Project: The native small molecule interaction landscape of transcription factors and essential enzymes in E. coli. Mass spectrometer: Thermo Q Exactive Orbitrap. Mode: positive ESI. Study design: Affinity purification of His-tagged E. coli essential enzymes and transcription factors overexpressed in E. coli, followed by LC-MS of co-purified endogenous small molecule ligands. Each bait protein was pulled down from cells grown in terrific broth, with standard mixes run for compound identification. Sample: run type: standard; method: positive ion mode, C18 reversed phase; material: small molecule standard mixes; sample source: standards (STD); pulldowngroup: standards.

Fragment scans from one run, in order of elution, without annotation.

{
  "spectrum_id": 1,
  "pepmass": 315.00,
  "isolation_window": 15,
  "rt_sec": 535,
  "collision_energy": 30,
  "mz": [314.2765,313.2732,311.0979,309.2029,237.1121,218.8686,209.1169,119.0890,111.1171,109.1014,105.0734,97.1014,95.0859,93.0370,91.0578,85.1016,83.0860,81.0704,79.0215,77.0423,75.0266,73.0474,71.0861,69.0705,67.0549,61.0111,59.0319,57.0706],
  "intensity": [11,52,10,17,16,11,21,10,10,12,26,15,15,100,80,14,17,14,20,52,21,12,23,15,9,11,10,39]
}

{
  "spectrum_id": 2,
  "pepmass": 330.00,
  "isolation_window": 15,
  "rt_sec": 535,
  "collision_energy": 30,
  "mz": [330.3362,328.3396,327.0773,326.2943,325.2923,313.2731,218.8688,123.1168,123.0806,109.1014,98.9846,97.1017,95.0858,94.0361,93.0370,91.0578,85.1017,83.0860,81.0705,80.9486,77.0423,75.0267,71.0861,69.0706,67.0549,64.9780,57.0707],
  "intensity": [11,7,13,11,41,8,9,5,4,7,13,4,11,4,100,5,6,7,5,8,7,32,8,7,5,5,12]
}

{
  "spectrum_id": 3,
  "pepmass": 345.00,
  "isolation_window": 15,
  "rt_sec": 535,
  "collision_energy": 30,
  "mz": [344.3434,343.3390,341.3045,331.3255,330.3256,329.3230,147.1197,145.1039,133.1039,119.0887,111.1172,105.0733,97.1015,93.0371,91.0578,85.1017,83.0860,79.0215,77.0423,75.0266,73.0474,71.0862,69.0705,61.0111,59.0320,57.0707],
  "intensity": [4,13,4,6,28,100,5,6,5,9,5,22,10,66,51,4,8,13,46,29,18,7,5,16,14,8]
}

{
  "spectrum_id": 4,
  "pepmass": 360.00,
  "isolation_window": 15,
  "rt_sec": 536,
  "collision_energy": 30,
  "mz": [358.3670,356.2820,355.2783,354.2690,353.2659,342.3074,341.3054,267.2682,266.9794,123.1169,109.1016,107.0524,97.1016,95.0859,93.0371,91.0577,90.9771,85.1016,83.0860,81.0704,80.9484,75.0267,71.0862,69.0705,67.0548,64.9781,57.0707,55.0549],
  "intensity": [8,5,11,26,100,5,20,9,8,6,13,8,8,20,29,4,17,10,8,13,16,7,18,10,7,6,19,6]
}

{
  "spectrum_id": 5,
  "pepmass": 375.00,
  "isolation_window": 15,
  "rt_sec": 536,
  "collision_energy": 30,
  "mz": [358.3582,357.3542,343.3386,330.3251,329.3230,285.0095,195.1223,109.1015,105.0736,97.1014,95.0859,93.0371,91.0579,90.9770,89.0601,85.1015,83.0859,81.0705,80.9484,79.0214,77.0423,75.0266,73.0473,71.0862,69.0704,64.9780,61.0111,57.0707],
  "intensity": [19,46,40,13,38,12,14,21,21,14,20,100,86,18,17,13,16,19,31,21,59,28,13,22,22,17,16,26]
}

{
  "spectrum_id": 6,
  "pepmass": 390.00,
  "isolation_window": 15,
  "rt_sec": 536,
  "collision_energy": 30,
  "mz": [385.2904,383.3029,377.3533,197.2011,195.1229,181.0707,167.0553,167.0335,150.0266,149.0233,133.0855,123.1170,123.0420,109.1013,97.1015,97.0651,95.0860,93.0704,90.9771,89.0602,83.0861,81.0703,80.9483,71.0862,69.0706,67.0549,64.9782,57.0707],
  "intensity": [13,5,15,37,15,6,6,15,10,100,5,5,6,9,6,5,12,6,10,14,6,9,17,21,13,6,12,19]
}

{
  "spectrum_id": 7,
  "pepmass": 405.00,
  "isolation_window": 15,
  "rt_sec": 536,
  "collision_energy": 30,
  "mz": [400.3507,399.3541,399.3010,399.2078,195.1224,167.0557,147.0652,123.1166,123.0806,123.0413,119.0859,109.1010,107.0526,97.1016,95.0859,93.0369,90.9771,89.0602,85.1016,83.0859,82.9453,81.0705,80.9484,71.0863,69.0705,64.9781,57.0707,55.0549],
  "intensity": [18,46,39,13,20,13,17,23,13,14,14,25,37,14,30,24,37,31,20,21,29,26,100,23,29,33,32,23]
}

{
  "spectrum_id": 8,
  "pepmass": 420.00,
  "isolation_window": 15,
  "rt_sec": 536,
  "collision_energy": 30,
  "mz": [417.3445,414.2686,413.3206,413.2658,253.0436,239.1491,237.0781,226.9517,149.0231,133.0860,127.1482,123.1170,119.0856,109.1013,107.0527,95.0860,93.0370,90.9772,89.0603,85.1017,82.9455,81.0704,80.9484,71.0862,69.0705,64.9782,57.0707,51.9408],
  "intensity": [12,10,8,25,9,20,22,8,80,10,15,8,100,13,11,13,9,25,26,45,12,11,37,73,13,18,52,8]
}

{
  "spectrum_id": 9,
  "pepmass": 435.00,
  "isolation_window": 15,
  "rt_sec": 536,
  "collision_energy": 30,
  "mz": [429.3175,313.2739,239.1485,237.0782,226.9506,167.0553,158.9647,133.0857,123.1168,123.0804,109.1015,98.9845,97.1014,95.0857,91.0579,90.9771,89.0601,85.1019,83.0860,82.9454,81.0704,80.9485,71.0862,69.0706,64.9781,59.0611,57.0706,51.9408],
  "intensity": [50,16,73,63,60,14,15,61,17,14,27,19,16,43,21,100,97,18,30,24,18,100,32,28,56,22,36,14]
}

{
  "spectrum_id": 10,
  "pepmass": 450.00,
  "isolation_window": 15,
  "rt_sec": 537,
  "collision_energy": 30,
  "mz": [450.3159,445.1583,444.3360,443.3336,428.1337,422.8033,239.1484,149.0231,133.0854,123.0418,109.1015,97.1019,95.0860,91.0584,90.9771,89.0602,85.1017,83.0861,82.9454,81.0704,80.9483,71.0861,69.0706,64.9781,59.0611,57.0706,55.0551,51.9407],
  "intensity": [17,22,28,52,32,22,52,100,50,19,29,18,30,19,41,60,26,25,21,25,84,28,30,47,40,45,25,24]
}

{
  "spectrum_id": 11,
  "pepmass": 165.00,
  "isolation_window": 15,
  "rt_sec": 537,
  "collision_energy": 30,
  "mz": [164.1158,163.9769,163.1115,163.0388,159.0128,158.1537,158.0167,157.0177,153.0908,137.0596,134.0724,132.9586,130.9816,123.0804,122.9739,119.9510,116.9663,114.9483,109.0650,107.0857,104.9635,93.0702,90.9482,89.0714,81.0695,72.9369,72.0441,51.9399],
  "intensity": [13,13,100,27,15,23,27,31,14,15,20,44,13,21,19,20,16,13,24,14,22,13,20,26,18,12,19,16]
}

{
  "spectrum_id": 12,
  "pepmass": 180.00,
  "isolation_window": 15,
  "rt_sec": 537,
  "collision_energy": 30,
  "mz": [179.1057,178.1071,177.9563,173.0786,172.9930,163.9768,161.0095,160.0134,159.0130,156.9975,149.0233,144.9972,132.9588,132.1017,130.9817,123.0805,121.1013,119.9510,116.9663,114.9483,105.0338,102.9485,95.0859,93.0703,81.0704,73.0290,67.9356,51.9407],
  "intensity": [7,13,14,9,9,14,12,14,100,9,16,17,22,10,31,17,10,17,37,7,7,12,12,8,10,8,9,15]
}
